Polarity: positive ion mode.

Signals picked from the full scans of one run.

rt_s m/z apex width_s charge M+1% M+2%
52 123.044 7.2e4 4 1 7 -
52 119.048 5.6e4 4 1 7 -
61 132.102 3.8e4 3 1 8 -
61 216.056 3.6e4 2 - - -
61 214.920 8.3e5 1 1 0 -
61 84.960 7.3e5 1 - - -
61 186.925 1.7e5 2 - - -
61 238.887 8.8e4 3 - - -
61 298.045 8.7e4 1 - - -
61 241.982 2.9e4 4 - - -
63 307.084 3.6e5 4 2 21 -
63 613.158 6.3e4 4 1 21 10
63 326.057 1.1e5 4 2 22 -
63 345.029 3.6e4 4 2 25 -
63 484.117 3.1e4 4 1 18 9
75 268.103 2.6e5 4 1 9 1
75 290.086 3.1e4 5 1 10 2
76 136.062 7.4e4 5 1 5 -
78 214.089 5.9e4 205 - - -
88 152.056 1.7e5 6 1 5 -
88 284.099 2.6e4 6 - - -
89 574.161 2.8e4 5 1 21 -
89 353.041 7.1e4 6 1 11 -
89 137.047 1.5e6 6 1 4 -
89 559.150 8.3e5 5 1 17 3
89 291.070 4.7e5 8 1 9 1
89 220.999 4.9e4 6 - - -
89 559.392 3.8e4 4 1 2 -
90 307.045 1.2e5 10 - - -
91 214.920 8.0e5 1 - - -
91 84.960 7.5e5 1 - - -
91 344.879 1.5e5 2 - - -
91 298.044 8.1e4 1 - - -
100 173.078 7.6e4 5 1 6 1
103 143.997 1.0e5 22 - - -
112 630.083 3.8e4 2 1 18 -
112 346.034 3.2e4 2 2 24 -
112 542.067 2.8e4 2 - - -
112 355.039 2.7e4 2 2 23 -
112 327.060 2.6e4 2 2 23 -
113 112.050 2.9e4 3 - - -
113 152.056 6.2e4 3 - - -
113 354.030 3.2e4 2 2 22 -
113 669.106 2.9e4 2 1 19 4
114 120.082 2.0e6 2 1 7 -
114 166.086 3.4e5 2 1 8 -
114 103.055 2.9e5 2 1 6 -
114 95.049 3.5e4 2 1 6 -
114 250.038 3.3e4 2 - - -
114 118.064 3.0e4 2 - - -
116 320.096 1.5e5 2 1 10 -
116 336.069 2.7e4 2 1 11 7
116 367.148 3.2e4 3 1 16 -
118 488.235 9.5e4 2 1 17 3
118 250.093 7.0e4 2 - - -
118 574.128 4.0e4 2 1 19 -
121 214.920 8.3e5 1 1 4 -
121 84.960 7.7e5 1 - - -
121 344.880 1.5e5 2 - - -
121 298.044 6.6e4 1 1 10 -
127 217.104 7.0e5 2 - - -
128 230.141 7.8e4 2 1 11 -
128 384.115 6.3e4 2 1 12 2
133 232.154 1.5e5 2 1 10 -
133 417.244 9.8e4 2 1 15 3
133 297.169 2.8e4 2 2 33 -
134 302.195 2.7e4 2 1 15 -
135 125.987 1.5e5 96 1 3 -
138 261.130 1.4e5 2 1 9 -
140 485.358 4.6e4 2 1 24 -
140 243.184 3.1e4 2 2 26 -
140 188.071 9.3e5 2 1 8 1
140 146.060 1.3e5 2 1 7 -
140 118.065 6.4e4 2 1 7 -
140 205.097 3.7e4 2 1 11 -
140 170.060 2.8e4 2 1 11 -
140 622.327 2.6e4 2 1 7 -
142 386.628 3.0e4 2 2 35 -
142 734.301 3.0e4 2 1 28 10
143 143.995 5.1e4 40 - - -
144 437.261 7.2e4 2 2 40 -
146 547.622 3.5e4 2 3 84 -
146 305.155 6.5e4 2 1 10 -
147 686.317 3.6e4 2 1 28 8
149 301.119 2.8e4 3 1 13 5
150 198.185 2.7e4 129 - - -
151 214.920 9.0e5 1 1 4 -
151 84.960 8.5e5 1 - - -
151 186.925 1.7e5 2 - - -
151 344.879 1.6e5 1 - - -
151 298.044 5.2e4 2 - - -
151 398.198 3.5e4 3 - - -
151 241.982 3.0e4 2 - - -
151 362.890 2.7e4 2 - - -
152 510.585 6.2e4 2 3 78 -
153 349.183 5.0e4 2 1 12 -
156 621.318 3.3e4 2 - - -
156 660.775 2.9e4 2 - - -
156 709.937 1.4e5 2 1 1 3
156 710.078 1.2e5 2 - - -
156 709.795 9.3e4 2 - - -
156 710.220 9.0e4 2 - - -
156 828.091 7.6e4 2 1 4 -
156 828.423 5.6e4 2 - - -
156 710.362 5.4e4 2 - - -
156 827.923 5.2e4 2 3 139 -
156 621.450 3.6e4 2 - - -
156 709.653 3.3e4 2 1 38 6
156 621.195 2.8e4 2 2 58 -
156 710.504 2.7e4 2 - - -
157 652.804 6.9e4 2 2 61 -
157 316.212 1.7e5 2 1 14 2
157 745.420 3.6e4 2 1 29 6
160 393.208 3.2e4 2 1 15 -
161 617.361 4.5e4 2 1 24 5
162 777.886 5.9e4 2 2 48 -
162 758.974 8.4e4 2 1 4 -
162 758.775 6.8e4 2 1 13 -
162 759.171 6.3e4 2 - - -
162 759.374 4.1e4 2 - - -
162 777.633 3.7e4 2 2 136 -
162 948.460 3.7e4 3 1 10 -
162 948.212 3.0e4 2 2 108 -
164 491.932 3.4e4 2 3 68 -
165 478.488 3.5e4 2 - - -
165 478.236 3.3e4 2 2 58 -
165 432.279 2.9e4 2 1 14 -
165 437.235 2.6e4 2 1 16 -
166 599.389 2.8e4 2 1 29 -
168 609.298 6.5e4 2 1 33 6
168 305.151 3.2e4 2 2 42 -
171 235.181 7.2e4 2 - - -
172 565.606 1.0e5 2 3 93 -
172 594.614 2.9e4 2 3 88 -
173 393.200 5.1e4 2 2 39 -
173 393.452 4.2e4 2 - - -
173 520.804 4.1e4 2 2 55 -
177 599.841 3.3e4 2 2 64 -
181 214.920 9.2e5 1 1 4 -
181 84.960 7.8e5 1 - - -
181 298.045 4.8e4 2 - - -
182 783.853 3.3e4 2 2 77 -
184 258.215 7.6e4 2 2 30 -
184 515.419 3.7e4 2 1 29 5
185 97.991 4.0e4 120 - - -
187 726.339 4.0e4 2 2 85 -
190 182.189 1.3e5 2 1 11 -
190 241.105 4.7e4 2 1 10 -
191 241.102 4.7e4 2 1 10 -
197 198.184 3.0e4 63 - - -
200 705.144 5.3e4 3 - - -
200 185.114 5.2e4 2 1 7 -
200 705.310 4.6e4 3 - - -
200 846.070 4.0e4 4 - - -
200 769.248 6.0e4 4 - - -
200 845.966 4.1e4 4 - - -
208 835.000 3.0e4 3 - - -
209 775.426 3.6e4 4 - - -
209 723.797 3.0e4 3 - - -
209 775.574 2.7e4 3 - - -
211 214.920 8.4e5 1 1 4 -
211 84.960 7.3e5 1 - - -
211 298.045 4.1e4 1 - - -
212 171.148 6.2e4 2 1 9 -
213 218.212 9.8e4 3 1 12 -
213 712.050 5.6e4 2 3 122 -
217 233.077 8.6e4 3 1 10 -
241 214.920 7.8e5 1 - - -
241 84.960 6.7e5 1 - - -
253 471.183 3.2e4 2 1 17 -
256 435.167 1.7e5 3 1 17 48
256 187.127 1.6e5 3 1 9 4
256 246.244 1.2e5 2 - - -
264 261.110 8.2e4 3 1 11 -
271 214.920 8.8e5 1 1 4 -
271 84.960 7.6e5 1 - - -
271 298.046 3.8e4 1 - - -
279 158.154 8.5e4 3 1 8 -
283 225.195 4.3e4 3 - - -
291 309.130 9.6e4 2 1 12 2
294 274.273 4.3e5 3 1 13 -
294 274.276 3.9e5 3 1 14 -
294 299.183 2.8e4 3 1 13 -
296 230.246 4.1e4 3 1 15 -
297 290.268 7.8e4 2 1 15 -
298 616.177 1.4e5 3 1 31 5
301 214.920 8.2e5 1 1 4 -
301 84.960 7.2e5 1 - - -
301 298.045 3.3e4 2 - - -
304 200.237 6.2e4 2 1 13 -
305 288.291 4.8e4 2 1 15 -
306 491.230 8.5e4 2 1 21 50
306 215.158 5.9e4 3 1 12 -
306 535.205 2.7e4 3 1 23 108
307 242.285 2.0e5 2 1 13 -
309 254.249 2.8e4 3 1 17 -
317 142.976 2.9e4 245 - - -
319 174.127 3.7e4 3 1 12 -
320 280.263 4.5e4 3 1 16 -
320 387.323 4.1e4 3 1 19 -
323 125.987 1.6e5 90 1 3 -
327 459.245 9.5e5 3 1 19 2
327 475.221 2.0e5 3 1 19 7
327 459.465 4.6e4 3 1 4 -
329 413.337 5.1e4 3 1 24 3
330 302.305 3.5e4 2 1 19 -
331 214.920 7.3e5 1 1 4 -
331 84.960 6.1e5 1 - - -
331 279.097 4.1e4 1 1 13 -
331 298.045 2.9e4 2 - - -
332 318.301 1.9e5 3 1 14 1
337 354.284 9.5e4 3 1 14 2
337 359.239 6.6e4 3 1 15 3
337 468.310 3.6e5 3 1 17 2
337 337.105 1.0e5 3 1 15 2
337 253.633 5.3e4 3 2 22 -
337 104.106 5.0e4 3 1 5 -
341 228.270 3.9e4 3 1 16 -
343 282.281 4.4e5 3 1 15 -
344 300.290 3.9e4 3 1 18 -
344 518.323 2.9e4 3 1 23 5
344 289.143 1.7e5 3 1 12 1
346 416.336 2.8e4 3 1 22 4
346 452.278 7.6e4 2 1 16 2
348 494.326 9.1e5 3 1 17 2
348 266.641 1.3e5 3 - - -
348 516.307 7.2e4 3 1 21 -
348 494.550 4.0e4 2 1 5 -
348 578.275 2.7e4 4 1 27 7
348 267.139 2.8e4 2 - - -
349 372.309 8.8e4 2 1 19 -
349 255.193 7.2e4 3 1 10 -
351 299.221 2.8e5 3 1 12 1
351 343.245 3.1e4 3 1 15 -
352 302.305 7.9e4 3 1 16 -
353 266.638 7.5e4 6 2 24 -
354 520.341 3.0e5 3 1 21 3
354 279.647 5.5e4 3 2 29 -
354 542.321 3.3e4 3 1 22 -
355 544.338 3.8e4 3 1 27 4
357 482.326 2.5e5 3 1 18 2
357 260.641 3.2e4 3 2 27 -
358 526.291 3.1e4 3 - - -
359 568.340 1.0e5 3 1 27 4
360 478.294 2.8e5 3 1 19 3
360 502.293 1.2e5 2 1 22 -
361 214.920 7.7e5 1 1 4 -
361 84.960 6.5e5 1 - - -
361 542.319 1.1e6 2 1 21 -
361 544.341 4.6e5 2 1 22 2
361 566.319 7.1e4 3 1 21 -
361 291.646 5.5e4 3 2 28 -
361 520.341 3.4e6 2 1 32 4
361 279.650 6.5e5 3 2 25 -
361 520.574 2.0e5 3 1 24 -
361 604.293 1.2e5 3 1 25 4
361 539.316 1.0e5 2 2 52 -
361 271.660 5.6e4 3 2 36 -
361 520.869 5.5e4 2 1 54 -
361 558.294 5.2e4 2 1 19 8
361 542.558 4.7e4 2 - - -
361 321.624 4.0e4 4 2 32 -
361 483.248 3.8e4 2 - - -
361 621.282 3.1e4 3 - - -
361 521.756 2.8e4 2 - - -
362 104.107 1.2e5 4 - - -
365 330.335 7.5e4 3 1 17 -
367 424.342 4.1e4 3 1 22 4
368 508.341 6.5e4 3 1 22 3
369 454.291 8.4e4 3 1 19 -
369 313.273 5.4e4 3 1 19 2
369 279.233 2.9e4 4 - - -
370 462.298 6.6e4 3 1 20 3
370 496.339 2.6e6 3 1 22 2
370 518.322 7.3e5 2 1 18 -
370 267.648 3.5e5 3 2 23 -
370 496.567 1.3e5 3 1 19 -
370 580.292 9.5e4 3 1 22 4
370 184.074 5.1e4 3 - - -
370 515.312 4.5e4 2 2 50 -
370 496.743 4.2e4 2 - - -
370 534.292 3.7e4 2 1 19 9
370 309.624 3.6e4 3 2 28 -
370 518.555 3.0e4 2 - - -
370 603.297 2.8e4 3 - - -
371 340.321 2.7e4 4 - - -
374 332.331 3.4e4 3 1 21 3
374 303.231 3.4e4 3 1 20 -
375 504.307 3.6e4 3 1 21 -
375 124.086 2.8e4 70 - - -
375 292.656 5.1e4 2 2 29 -
376 546.356 3.0e5 3 1 24 3
376 269.210 2.6e5 2 1 11 1
376 752.515 6.1e4 3 1 35 8
376 313.236 5.1e5 2 1 12 1
376 568.337 8.6e4 2 1 23 4
376 357.260 5.5e4 2 1 17 -
376 291.254 5.1e4 2 1 15 -
376 335.278 4.1e4 2 - - -
377 454.295 2.3e6 2 1 16 2
377 476.274 1.8e5 2 1 17 -
377 436.282 1.7e5 2 1 18 2
377 246.623 1.5e5 2 2 20 -
377 708.487 1.5e5 3 1 30 6
377 492.240 1.2e5 2 1 15 -
377 454.509 1.0e5 2 1 10 -
377 449.198 7.9e4 2 1 15 3
377 473.268 4.1e4 2 2 43 -
377 454.679 3.6e4 2 - - -
377 713.443 2.8e4 3 1 34 7
377 494.291 2.4e5 2 2 44 -
377 664.462 1.6e5 3 1 28 5
378 987.567 7.4e4 2 1 42 -
378 669.418 4.9e4 3 1 30 6
378 496.347 7.3e6 4 - - -
378 497.346 4.8e6 4 1 25 3
379 518.322 2.2e6 5 1 19 -
379 991.673 2.2e6 2 1 51 12
379 267.648 1.8e6 4 2 24 -
379 515.317 1.7e6 3 2 52 -
379 496.567 1.5e6 3 1 22 -
379 599.439 1.0e6 2 1 22 3
379 762.981 6.7e5 2 2 74 -
379 496.854 5.0e5 3 - - -
379 478.330 3.7e5 3 1 19 -
379 497.963 3.0e5 3 - - -
379 497.854 2.9e5 3 - - -
379 507.326 1.7e5 3 2 58 -
379 498.109 1.3e5 3 - - -
379 459.250 1.1e5 5 1 17 3
379 991.989 9.8e4 2 1 28 12
379 496.969 8.8e4 3 - - -
379 515.545 7.0e4 3 - - -
379 754.989 6.9e4 3 2 93 -
379 499.206 5.8e4 2 - - -
379 184.074 5.5e4 4 1 6 -
379 524.301 5.3e4 3 2 32 -
379 500.676 3.6e4 2 - - -
379 502.108 3.2e4 2 - - -
379 599.690 3.1e4 2 - - -
379 500.858 2.9e4 3 - - -
379 992.241 2.8e4 2 - - -
379 499.581 2.8e4 3 - - -
379 763.263 2.7e4 2 2 101 -
379 499.471 2.7e4 3 - - -
379 518.555 9.2e4 5 - - -
379 625.394 5.5e4 3 1 26 5
379 267.943 3.8e4 4 - - -
379 366.336 3.3e4 3 1 23 -
379 526.300 5.8e4 4 2 53 -
379 339.290 5.7e4 3 1 19 -
379 356.529 5.3e4 4 3 51 -
380 580.292 2.6e5 5 - - -
380 620.436 1.9e5 4 1 26 4
380 534.293 1.5e5 5 1 20 6
380 276.654 8.0e4 5 2 26 -
380 480.310 7.5e4 3 1 21 3
380 765.979 3.1e4 4 2 87 -
380 576.410 3.1e5 4 1 23 3
380 581.367 6.9e4 3 1 25 4
380 520.328 4.8e4 5 1 11 -
380 444.367 3.6e4 2 1 23 4
381 528.320 5.4e4 3 2 45 -
381 597.282 3.5e4 6 - - -
381 522.356 7.3e5 3 1 19 -
381 309.625 5.1e4 6 2 27 -
381 522.589 2.7e4 2 - - -
381 532.386 3.6e5 3 1 20 -
381 544.337 1.0e5 3 1 19 -
381 537.342 9.0e4 3 1 22 -
381 280.657 8.0e4 3 - - -
382 104.106 1.0e5 8 1 5 -
382 400.345 1.3e6 3 1 18 3
382 488.358 2.7e5 3 1 20 3
382 493.312 1.6e5 4 1 21 3
382 332.332 1.2e5 3 1 18 2
382 400.546 6.3e4 3 1 16 -
382 444.332 1.3e5 3 1 19 3
382 427.306 3.4e4 3 - - -
382 421.233 2.7e4 3 - - -
383 449.289 1.7e5 3 1 21 3
383 405.261 1.8e5 3 1 16 2
383 361.235 1.1e5 3 1 17 -
384 125.987 1.0e5 5 1 3 -
385 124.086 2.7e4 6 - - -
386 480.310 3.0e6 3 1 22 3
386 502.291 2.8e5 3 1 18 -
386 259.634 2.0e5 3 - - -
386 339.291 1.7e5 3 1 17 2
386 475.212 1.6e5 3 1 17 -
386 480.530 1.5e5 3 1 21 -
386 518.257 1.4e5 3 1 17 -
386 499.285 8.2e4 1 2 46 -
386 480.705 5.7e4 3 - - -
386 260.133 4.4e4 3 - - -
386 480.817 3.6e4 2 1 41 -
387 462.298 1.9e5 3 1 17 2
387 546.346 6.5e4 5 1 14 -
387 997.554 3.4e4 2 1 43 11
387 544.575 6.6e4 5 1 3 -
